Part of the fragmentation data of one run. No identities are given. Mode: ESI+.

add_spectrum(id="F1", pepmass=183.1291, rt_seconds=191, ions=[(65.0048,3),(67.0215,13),(72.0488,100),(73.0512,4),(77.0080,3),(79.0219,6),(81.0411,7),(91.0240,13),(94.9928,3),(95.0200,7),(95.0587,4),(105.0414,4),(106.0444,3),(109.0728,10),(111.0275,3),(115.0256,6),(119.0245,3),(119.0623,3),(135.0590,15),(135.9963,5),(136.0581,6),(137.0697,3),(142.0414,5),(147.0409,3),(154.0436,7),(155.0375,5),(156.0394,3),(156.0639,3),(163.0780,3),(165.0010,3),(166.0394,4),(167.0520,4),(168.0585,12),(169.0667,4),(170.0868,3),(181.0663,3)])

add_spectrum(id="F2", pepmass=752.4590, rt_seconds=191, ions=[(86.0666,5),(169.1122,14),(183.1286,11),(197.1097,28),(198.1126,5),(211.1266,8),(213.0691,26),(231.1539,9),(296.1843,22),(297.1886,4),(308.1494,5),(310.1287,12),(312.1443,13),(326.1604,20),(327.1633,4),(381.2053,8),(409.2009,21),(409.2730,5),(410.2048,6),(411.2149,5),(423.2186,13),(427.2853,31),(428.2903,9),(494.2932,17),(495.2993,5),(508.2730,14),(509.2791,5),(522.2892,28),(523.2909,10),(593.3633,13),(594.3718,4),(621.3611,26),(622.3644,10),(639.3722,10),(640.3739,4),(752.4579,100)])

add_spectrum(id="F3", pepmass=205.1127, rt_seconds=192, ions=[(91.0299,6),(103.0262,39),(104.0236,9),(105.0420,10),(107.0217,7),(108.0528,6),(110.0444,8),(117.0327,13),(119.9813,10),(120.0191,10),(130.0407,40),(131.0380,6),(132.0580,20),(133.0523,12),(134.0347,11),(136.0556,8),(142.0286,8),(144.0220,6),(144.0470,31),(146.0719,6),(148.0603,6),(150.0908,6),(155.0384,7),(157.0536,100),(158.0578,26),(159.0692,61),(160.0734,29),(161.0731,8),(164.0912,6),(167.0526,18),(173.0534,9),(175.0673,46),(176.0668,10),(182.0781,19),(186.0375,9),(203.0431,8)])

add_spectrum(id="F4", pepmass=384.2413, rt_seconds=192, ions=[(84.0489,15),(86.0662,31),(91.0256,10),(105.0436,13),(107.0229,15),(110.0414,15),(116.0449,16),(120.0541,11),(128.0820,75),(129.0817,14),(130.0402,11),(132.0571,21),(143.0575,20),(144.0580,17),(146.0362,12),(157.0741,21),(170.0771,12),(175.1026,16),(181.0739,10),(183.0891,12),(183.1296,19),(205.0802,10),(211.0329,15),(211.0646,11),(211.1271,100),(221.1124,29),(227.0981,13),(228.0982,10),(229.0431,18),(229.0826,10),(237.1120,10),(239.0267,11),(239.1165,10),(241.1753,18),(382.1753,12),(382.2131,13)])

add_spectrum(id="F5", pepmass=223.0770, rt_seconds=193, ions=[(67.0069,3),(67.0219,3),(78.0035,3),(82.0351,18),(92.0211,8),(93.0261,5),(94.0368,28),(95.0204,5),(107.0562,3),(108.0184,5),(110.0333,27),(111.0294,7),(113.0344,3),(118.0401,5),(120.0544,3),(132.0551,6),(133.0630,8),(134.0374,3),(134.0714,5),(138.0314,46),(139.0331,4),(144.0561,3),(148.0890,23),(149.0921,3),(155.0503,4),(158.0765,4),(161.0600,4),(162.0706,3),(163.1004,4),(177.1200,4),(179.0965,3),(181.0564,8),(182.0640,100),(183.0681,9),(194.0982,11),(195.0730,3)])

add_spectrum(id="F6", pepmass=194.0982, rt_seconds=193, ions=[(65.0078,3),(77.0045,3),(82.0349,19),(92.0204,23),(93.0289,17),(94.0361,71),(96.9997,4),(105.0453,4),(107.0580,4),(108.0192,3),(110.0321,22),(118.0376,3),(119.0356,3),(120.0192,4),(120.0521,7),(121.0768,5),(131.0551,3),(132.0583,6),(133.0602,9),(134.0714,10),(135.0185,4),(135.0646,3),(138.0308,100),(139.0358,17),(147.0637,3),(148.0893,27),(149.0621,3),(149.0907,7),(150.0675,6),(151.9940,4),(152.0448,3),(175.0645,3),(178.0324,3),(180.0573,3),(181.0020,5),(194.0992,30)])

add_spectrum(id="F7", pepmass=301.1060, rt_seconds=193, ions=[(86.0665,15),(105.0430,15),(106.0380,15),(122.0570,25),(130.0448,14),(138.0303,17),(147.0688,19),(153.1164,19),(168.0474,16),(182.0626,21),(183.0733,16),(185.0552,22),(197.0520,19),(198.0685,16),(207.0734,28),(211.0694,25),(212.0843,25),(213.0844,25),(213.1201,23),(222.0379,17),(225.1210,31),(226.0569,23),(227.0603,15),(235.0690,64),(236.0755,16),(239.1384,17),(240.0713,15),(241.0815,69),(241.1161,31),(253.0815,40),(255.0987,19),(263.0661,21),(267.1353,31),(281.0784,100),(282.0833,29),(299.1640,39)])

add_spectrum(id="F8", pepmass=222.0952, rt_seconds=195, ions=[(65.0055,10),(82.0334,58),(91.0237,12),(92.0205,23),(94.0361,83),(95.0220,11),(95.0398,10),(96.0155,7),(105.0430,13),(108.0164,13),(110.0330,68),(111.0291,11),(118.0385,16),(122.0380,8),(129.0460,10),(130.0412,13),(131.0521,8),(132.0569,27),(133.0656,23),(134.0359,8),(134.0726,28),(136.0860,12),(138.0317,100),(146.0370,13),(146.0723,7),(148.0524,7),(148.0891,75),(151.0998,8),(162.0699,12),(163.0987,10),(164.0855,8),(165.1164,8),(174.0718,22),(177.1183,30),(178.1233,11),(194.0965,19)])

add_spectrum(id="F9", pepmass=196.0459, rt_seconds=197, ions=[(121.0248,44),(122.0321,5),(123.0407,11),(148.0389,100),(149.0422,7),(163.9928,6),(166.0513,8),(179.0192,3),(181.0219,12),(196.0463,42)])

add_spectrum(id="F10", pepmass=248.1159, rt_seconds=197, ions=[(69.0372,6),(86.0298,24),(86.0652,7),(91.0237,14),(92.0248,7),(93.0413,6),(103.0259,19),(105.0423,15),(111.0534,39),(118.0356,7),(120.0206,9),(120.0548,100),(121.0571,13),(130.0401,6),(131.0580,9),(133.0775,12),(135.0288,10),(137.0396,6),(144.0565,11),(145.0468,8),(147.0343,13),(158.0755,7),(159.0451,7),(169.0530,7),(171.0243,6),(173.0750,7),(187.0996,10),(188.0993,7),(189.0706,6),(191.1344,15),(193.0687,7),(198.0901,16),(201.0868,8),(205.0612,6),(205.1150,9),(220.1001,6)])

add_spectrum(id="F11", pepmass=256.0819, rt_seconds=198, ions=[(115.0281,10),(117.0437,3),(141.0456,4),(153.0462,2),(155.0618,6),(165.0485,38),(166.0527,5),(167.0517,24),(168.0566,5),(180.0613,29),(181.0661,9),(182.0764,100),(183.0794,11),(199.0363,4),(200.0892,2),(210.0736,26),(211.0755,3),(228.0854,23),(229.0890,2)])

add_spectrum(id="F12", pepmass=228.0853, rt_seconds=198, ions=[(91.0252,2),(103.0272,3),(115.0275,11),(117.0441,4),(141.0452,2),(153.0480,3),(155.0615,4),(156.0596,5),(165.0488,34),(166.0509,6),(167.0519,23),(168.0579,7),(169.0606,3),(180.0609,41),(181.0672,9),(182.0763,100),(183.0790,11),(184.0902,2),(186.0714,2),(200.0876,2),(226.0696,2),(228.0853,15)])

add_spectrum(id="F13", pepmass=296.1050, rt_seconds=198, ions=[(99.0156,5),(148.0389,13),(149.0467,11),(162.0557,2),(163.9945,2),(166.0504,3),(179.0183,10),(181.0265,3),(194.0311,10),(195.0383,20),(196.0461,48),(197.0478,5),(198.0425,3),(200.0745,7),(208.0468,3),(218.0331,3),(219.0524,4),(221.0683,3),(231.0541,7),(233.0568,5),(248.0813,100),(249.0840,15),(250.0801,6),(276.0778,32),(277.0808,6),(278.0858,3),(294.0893,3)])

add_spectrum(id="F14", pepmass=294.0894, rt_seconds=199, ions=[(99.0157,6),(148.0387,12),(149.0461,12),(166.0502,3),(179.0186,10),(181.0256,3),(194.0312,10),(195.0387,19),(196.0463,50),(197.0479,4),(198.0418,2),(200.0745,7),(208.0483,2),(216.0291,2),(218.0323,4),(219.0526,4),(221.0690,2),(231.0536,7),(233.0573,4),(248.0814,100),(249.0846,13),(250.0801,4),(276.0780,33),(277.0816,4),(294.0899,3)])

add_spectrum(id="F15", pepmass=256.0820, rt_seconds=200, ions=[(70.0332,7),(84.0521,7),(96.0161,4),(98.0316,4),(105.0424,9),(110.0353,5),(115.0269,16),(125.0432,5),(138.0318,5),(141.0440,9),(154.0429,20),(155.0385,6),(155.0630,9),(156.0583,6),(165.0482,43),(166.0485,6),(167.0527,26),(168.0592,8),(180.0608,30),(181.0576,71),(182.0760,100),(183.0797,13),(185.0884,9),(192.0565,5),(195.0522,4),(198.1652,7),(199.0349,10),(199.1065,5),(208.1183,5),(210.0720,21),(210.2034,7),(211.0679,6),(212.0792,8),(228.0842,18),(229.0451,5),(237.0906,5)])

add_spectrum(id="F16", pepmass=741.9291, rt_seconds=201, ions=[(70.0334,2),(116.0445,4),(169.1123,3),(197.1088,4),(213.1059,100),(214.1091,11),(294.1683,2),(308.1850,6),(407.2585,6),(411.2183,7),(488.2830,3),(504.3143,8),(505.3181,3),(506.2957,8),(507.2942,2),(603.3861,12),(604.3870,5),(609.2140,2),(718.4160,9),(719.4221,4),(739.2888,4)])

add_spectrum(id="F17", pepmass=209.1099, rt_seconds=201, ions=[(80.0178,13),(84.0495,6),(91.0257,9),(93.0393,13),(94.0361,12),(95.0321,10),(107.0407,6),(107.0583,9),(108.0428,8),(110.0292,6),(121.0493,88),(122.0582,67),(123.0675,45),(124.0683,7),(127.0696,6),(132.0565,11),(133.0508,10),(146.0351,8),(147.0693,11),(148.0770,10),(149.0478,14),(149.0820,11),(150.0684,35),(150.0945,6),(158.0450,6),(163.1016,22),(165.0513,6),(165.1176,100),(166.1162,7),(167.0424,11),(167.0598,23),(168.0664,10),(169.0639,9),(174.0594,8),(180.0675,8),(183.0733,10)])

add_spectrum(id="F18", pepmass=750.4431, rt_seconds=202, ions=[(70.0340,5),(86.0658,3),(116.0446,4),(120.0545,5),(156.0539,4),(169.1134,6),(197.1109,14),(211.1283,3),(213.1057,100),(214.1097,11),(229.1381,10),(244.0949,7),(249.1087,5),(253.0778,5),(277.1068,4),(294.1696,6),(308.1863,7),(407.2589,7),(408.1367,3),(411.2174,8),(412.2210,3),(504.3120,4),(506.2945,7),(507.2975,3),(603.3895,14),(604.3916,5),(622.3548,15),(622.8613,7),(651.8965,4),(671.8950,6),(672.3918,4),(703.3887,3),(718.4144,10),(719.4207,5),(747.3215,4),(748.3724,4)])

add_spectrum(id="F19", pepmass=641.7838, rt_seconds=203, ions=[(70.0320,16),(86.0668,28),(102.0265,17),(110.0465,19),(116.0443,12),(120.0548,55),(156.0538,99),(159.0906,18),(175.0967,15),(197.1086,12),(213.1066,21),(223.1291,12),(229.1371,28),(231.0959,46),(249.1087,100),(250.1081,14),(255.1301,20),(259.0905,15),(277.1041,22),(309.0742,19),(331.0550,12),(360.1475,22),(368.2215,21),(376.1783,22),(393.1819,12),(396.1380,12),(411.1608,13),(492.1524,16),(495.2101,13),(515.2967,15),(638.3456,12),(639.2156,17),(639.2662,17),(639.3151,26),(639.3536,22),(640.1982,13)])

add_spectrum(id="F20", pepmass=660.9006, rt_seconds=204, ions=[(70.0330,4),(116.0444,6),(169.1125,5),(171.0911,2),(181.0768,2),(197.1100,7),(199.0886,2),(211.1269,2),(213.1057,100),(214.1086,13),(294.1683,4),(308.1847,12),(309.1892,2),(350.7130,3),(379.2618,3),(393.2076,2),(405.2458,3),(407.2592,6),(411.2174,4),(476.3207,3),(478.2977,3),(488.2827,3),(504.3146,12),(505.3181,4),(506.2957,11),(507.3002,3),(603.3854,9),(604.3882,4)])

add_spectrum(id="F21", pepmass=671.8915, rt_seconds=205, ions=[(70.0330,7),(86.0662,3),(116.0442,4),(126.0299,2),(169.1128,14),(183.1308,3),(195.0941,4),(197.1089,14),(198.1124,2),(211.1257,4),(213.1059,100),(214.1078,12),(215.1123,2),(229.1382,5),(294.1694,8),(308.1860,11),(309.1915,2),(332.1552,2),(376.1758,2),(379.2654,3),(407.2578,8),(408.2597,3),(411.2165,5),(478.2968,2),(488.2824,2),(504.3153,7),(505.3186,3),(506.2926,11),(507.2958,3),(603.3846,10),(604.3896,4),(622.3574,14),(622.8608,10),(623.3615,5),(669.4021,3),(671.8923,6)])

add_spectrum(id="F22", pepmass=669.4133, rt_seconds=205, ions=[(70.0329,6),(116.0446,4),(120.0568,2),(127.0145,3),(145.0265,10),(163.0385,11),(169.1127,11),(183.1310,4),(197.1087,13),(211.1266,2),(213.1062,100),(214.1086,12),(229.1384,2),(294.1673,4),(308.1866,8),(309.1897,3),(314.1622,2),(324.1437,2),(325.1003,4),(350.7142,2),(367.1885,2),(376.1780,2),(379.2616,5),(407.2590,11),(411.2164,6),(504.3145,7),(506.2923,10),(507.2942,3),(575.3887,2),(603.3833,10),(604.3888,4),(622.3608,13),(622.8583,8),(623.3602,3),(667.3096,2),(667.3614,2)])

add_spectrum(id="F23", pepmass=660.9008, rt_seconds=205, ions=[(70.0335,3),(86.0669,2),(116.0445,6),(169.1127,8),(181.0781,3),(197.1102,6),(199.0895,2),(211.1267,3),(213.1062,100),(214.1091,14),(215.1115,2),(294.1678,3),(308.1861,11),(309.1871,2),(379.2621,3),(405.2448,2),(407.2578,6),(408.2606,3),(411.2169,4),(476.3206,4),(478.2996,3),(488.2833,3),(504.3163,11),(505.3212,3),(506.2954,9),(507.2982,3),(575.3927,3),(603.3841,11),(604.3892,4)])

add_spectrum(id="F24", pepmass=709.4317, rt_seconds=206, ions=[(70.0338,2),(116.0441,4),(133.0616,5),(169.1135,3),(177.0908,3),(197.1102,5),(199.0897,2),(213.1061,100),(214.1096,12),(263.1237,2),(308.1864,15),(309.1890,3),(393.2058,3),(405.2446,4),(411.2160,6),(462.2657,2),(476.3210,4),(477.3228,3),(488.2826,2),(504.3137,18),(505.3152,5),(506.2948,8),(507.2940,2),(602.3585,3),(602.8605,3),(603.3610,2),(672.4465,2),(700.4404,13),(701.4435,5),(702.4392,3),(707.1911,15),(707.3494,2)])

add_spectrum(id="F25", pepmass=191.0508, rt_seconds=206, ions=[(105.0057,14),(105.0420,3),(120.0309,2),(121.0027,15),(131.0226,3),(133.0038,3),(146.0385,2),(147.0210,23),(148.0286,16),(161.0019,7),(176.0260,100),(177.0291,10),(191.0506,20)])

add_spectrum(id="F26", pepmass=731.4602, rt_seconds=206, ions=[(72.0479,8),(86.0659,19),(87.0154,9),(89.0301,55),(102.0405,10),(116.0444,11),(120.0539,16),(124.0566,8),(129.0778,10),(131.0451,13),(133.0611,100),(134.0674,9),(144.0528,29),(146.0706,9),(155.0767,12),(163.0383,8),(166.0694,23),(175.0761,13),(177.0923,71),(183.1333,8),(188.0826,11),(197.1082,9),(213.1054,18),(215.1232,14),(221.1195,22),(229.1413,8),(242.1020,13),(244.1499,9),(265.1510,8),(376.1723,13),(413.2275,9),(454.2636,8),(630.8422,10),(728.3136,10),(728.3759,10),(729.3363,21)])

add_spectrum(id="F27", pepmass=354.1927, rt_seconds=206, ions=[(70.0332,9),(84.0505,13),(86.0664,7),(110.0426,10),(116.0438,22),(120.0559,7),(127.0612,9),(130.0397,10),(131.0549,6),(143.0579,100),(144.0587,8),(157.0750,17),(158.0732,6),(162.0320,9),(169.0745,12),(179.0945,6),(180.0580,6),(183.1282,12),(193.1119,6),(194.0670,6),(195.0948,10),(208.0219,7),(209.1095,6),(211.1264,89),(212.1278,7),(221.0544,9),(223.0917,13),(223.1252,6),(225.1425,6),(235.0929,6),(239.0800,6),(241.1039,13),(290.1041,6),(308.2197,6),(309.1201,6),(338.1674,8)])

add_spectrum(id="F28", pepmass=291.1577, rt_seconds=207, ions=[(86.0672,19),(91.0231,5),(95.0567,6),(105.0434,13),(106.0400,6),(107.0586,5),(109.0738,5),(117.0292,5),(120.0557,5),(123.0574,6),(123.0908,6),(130.0389,7),(132.0562,100),(133.0578,14),(135.0924,5),(144.0594,6),(150.0651,6),(159.0755,5),(159.0929,5),(162.0318,8),(170.0357,5),(177.1163,5),(178.0663,84),(179.0168,5),(179.0690,11),(188.0500,9),(200.0813,5),(204.0545,5),(223.1244,10),(227.0852,5),(234.1364,8),(243.0933,5),(244.1178,6),(245.0913,5),(248.0811,26),(251.1633,5)])

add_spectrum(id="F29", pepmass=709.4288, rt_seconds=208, ions=[(70.0332,3),(86.0657,4),(116.0439,6),(120.0552,4),(155.0573,3),(159.0702,3),(169.1135,5),(181.0762,2),(197.1108,4),(213.1056,100),(214.1090,14),(229.1363,3),(263.1204,3),(301.1774,3),(308.1849,13),(309.1888,3),(393.2093,4),(405.2426,3),(411.2160,7),(451.1404,3),(476.3229,5),(488.2864,2),(504.3148,19),(505.3200,5),(506.2942,6),(507.3039,4),(602.3575,3),(602.8605,3),(672.4376,3),(700.4399,15),(701.4396,7),(702.4416,3),(706.2808,2),(706.3659,3),(707.3109,7),(707.3707,4)])

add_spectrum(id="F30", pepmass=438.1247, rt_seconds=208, ions=[(84.0492,3),(86.0662,3),(116.0445,4),(120.0539,4),(124.0120,6),(126.0650,3),(130.0285,5),(143.0610,3),(147.0688,3),(156.0555,4),(157.0740,4),(188.0524,4),(200.0925,3),(206.0666,6),(207.0771,4),(209.1084,4),(228.0815,4),(258.1466,5),(263.0682,100),(264.0712,20),(280.1150,3),(281.0806,22),(281.1378,9),(291.0634,11),(292.0672,3),(307.1150,7),(309.0776,23),(310.0772,5),(376.2909,4),(392.2108,5),(420.1094,3),(422.2978,7),(435.2262,5),(436.2225,8),(436.2538,7),(438.1267,10)])

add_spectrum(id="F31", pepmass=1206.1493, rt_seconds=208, ions=[(109.0016,26),(127.0150,7),(141.0311,34),(145.0270,5),(159.0441,24),(169.0277,17),(177.0557,19),(187.0418,5),(201.0583,7),(205.0513,9),(213.1055,7),(218.0505,6),(219.0684,7),(236.0600,100),(237.0668,7),(243.1052,16),(253.1298,5),(261.0822,10),(289.1548,6),(299.0988,8),(303.1327,18),(304.1370,5),(317.1115,15),(325.1015,11),(335.1231,13),(353.1349,35),(354.1409,6),(381.1328,14),(398.1226,6),(461.1599,8),(465.2271,5),(475.1846,7),(479.2124,6),(524.2339,7),(529.2111,20),(686.2997,8)])

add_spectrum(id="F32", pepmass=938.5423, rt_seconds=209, ions=[(169.1120,9),(197.1097,18),(213.0699,12),(231.1535,6),(272.1620,16),(296.1855,20),(297.1878,3),(300.1586,18),(301.1610,3),(310.1287,12),(311.1342,2),(312.1434,4),(381.2059,10),(409.2018,48),(410.2061,9),(411.2163,5),(427.2863,47),(428.2885,13),(429.2929,2),(480.2757,7),(481.2826,3),(508.2738,38),(509.2787,11),(512.2497,5),(542.3155,4),(595.3635,3),(621.3615,3),(639.3726,100),(640.3748,37),(641.3796,7),(694.3609,3),(708.3732,7),(709.3742,3),(807.4467,15),(808.4457,7),(938.5428,74)])

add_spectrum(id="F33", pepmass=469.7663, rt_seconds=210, ions=[(70.0328,21),(72.0489,35),(86.0675,46),(116.0450,20),(130.0262,12),(132.0775,17),(144.0570,18),(159.0706,26),(169.1131,66),(170.0380,11),(185.0730,24),(187.0663,24),(197.1097,39),(200.1229,17),(213.0706,100),(214.0723,17),(225.1443,15),(229.0823,18),(229.1407,12),(231.1549,37),(255.1300,17),(257.0405,12),(263.1269,15),(267.1599,11),(272.1625,86),(296.1825,20),(300.1590,35),(308.0920,20),(310.1270,59),(311.1316,14),(323.0644,15),(381.2061,34),(409.2001,51),(467.2196,17),(467.2636,15),(468.2172,20)])

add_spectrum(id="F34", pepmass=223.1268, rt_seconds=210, ions=[(94.0364,3),(121.0501,32),(122.0572,16),(133.0500,3),(134.0594,18),(135.0670,46),(136.0744,10),(137.0811,2),(148.0758,4),(149.0844,5),(162.0933,3),(163.0646,44),(163.1006,7),(164.0683,4),(177.1183,36),(178.1240,8),(180.0686,3),(181.0767,100),(182.0804,8),(194.0853,4),(195.0928,2),(205.1156,15),(208.1033,7),(223.1272,27)])

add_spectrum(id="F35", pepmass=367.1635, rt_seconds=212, ions=[(84.0487,2),(105.0429,2),(120.0560,2),(136.0497,1),(145.0778,1),(152.0838,2),(155.0622,2),(156.0547,1),(159.0618,1),(161.0762,1),(164.0530,1),(172.0192,1),(175.0965,1),(178.0658,1),(188.0512,1),(206.0656,4),(207.0703,2),(217.0591,2),(221.0523,1),(225.0805,1),(235.0717,2),(237.0745,1),(249.0763,3),(253.1132,1),(263.0675,34),(264.0703,6),(281.0788,4),(291.0623,2),(292.0731,1),(294.1162,3),(309.0757,1),(319.1364,2),(353.1289,3),(365.0953,5),(365.1843,3),(367.1638,100)])

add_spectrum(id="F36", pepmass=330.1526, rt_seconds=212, ions=[(87.9917,6),(167.0393,6),(182.0763,12),(184.0920,7),(185.0507,6),(194.0667,3),(195.0357,2),(199.1045,7),(209.0897,7),(210.0740,5),(213.0476,3),(214.0408,4),(215.0591,2),(216.0659,2),(223.1066,4),(225.0867,5),(225.1221,2),(227.1016,6),(240.0663,2),(241.0672,4),(243.1334,8),(253.0819,5),(254.0743,5),(259.1113,7),(268.0899,3),(269.0966,100),(270.0999,15),(271.0943,14),(272.0999,4),(330.1528,22)])

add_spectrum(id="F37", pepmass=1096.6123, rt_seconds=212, ions=[(86.0690,7),(159.0701,17),(160.0735,5),(169.1123,7),(197.1087,9),(213.0688,9),(213.1084,11),(229.1356,6),(296.1831,10),(310.1259,6),(325.1048,5),(326.1582,6),(345.1468,35),(346.1501,6),(381.2000,8),(409.2013,30),(410.2011,6),(427.2848,36),(428.2922,9),(430.2385,6),(458.2340,27),(459.2335,7),(508.2733,29),(509.2737,6),(555.2949,8),(639.3726,100),(640.3751,47),(641.3750,10),(670.3203,13),(671.3225,8),(752.4555,12),(866.4487,11),(867.4489,7),(965.5193,12),(966.5173,8),(1096.6119,95)])

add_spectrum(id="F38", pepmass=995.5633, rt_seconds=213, ions=[(86.0666,9),(145.0257,31),(163.0385,50),(169.1118,16),(197.1087,18),(213.1038,36),(214.1073,7),(244.0926,30),(269.1105,6),(287.1252,7),(296.1831,16),(310.1286,10),(313.1056,8),(325.1012,56),(326.1042,20),(331.1145,7),(357.1822,16),(381.2029,8),(409.2028,52),(410.2045,10),(411.2144,7),(427.2854,45),(428.2893,11),(480.2751,7),(508.2726,26),(509.2801,10),(621.3594,8),(639.3725,100),(640.3754,27),(641.3708,8),(752.4634,7),(765.3963,9),(766.3969,10),(864.4610,19),(865.4631,11),(995.5609,46)])

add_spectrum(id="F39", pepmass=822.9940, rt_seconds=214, ions=[(70.0330,2),(116.0443,3),(169.1121,7),(197.1103,5),(213.1059,100),(214.1089,13),(228.1174,3),(308.1859,7),(311.1601,4),(325.1765,10),(393.2057,2),(396.2536,10),(397.2558,3),(411.2171,9),(424.2494,25),(425.2510,6),(476.3185,2),(504.3151,11),(505.3210,3),(506.2964,6),(521.3064,3),(602.3576,2),(602.8613,2),(700.4352,3),(702.4243,2),(718.4172,11),(719.4181,4),(731.4490,7),(732.4504,3),(811.5115,4)])

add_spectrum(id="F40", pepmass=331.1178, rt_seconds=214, ions=[(144.0207,27),(149.1094,13),(160.0210,16),(170.0395,10),(182.0402,18),(182.0759,26),(183.0758,10),(184.0911,15),(197.0538,13),(197.0892,16),(198.0717,12),(199.0692,10),(199.1051,26),(200.0893,10),(209.0884,10),(210.0724,67),(211.0779,16),(212.0789,13),(213.0847,13),(224.0873,17),(225.0516,23),(225.0872,54),(226.0953,12),(227.1008,70),(228.1020,13),(241.1167,13),(244.0811,41),(252.0849,12),(253.0826,60),(254.0910,13),(269.0988,63),(270.0985,33),(271.0941,100),(272.0994,42),(285.1054,10),(329.2057,10)])

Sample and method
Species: Amycolatopsis sp. AA4
Instrument: impact HD
Extract: 50% methanol in water
Strain: AA4
Genome: CP024894
Time: 4 days
Medium: ISP2 agar
Method: C18 reversed phase, positive ESI, Q-TOF (impact HD)
Study: Amycolatopsis sp AA4 - small dataset
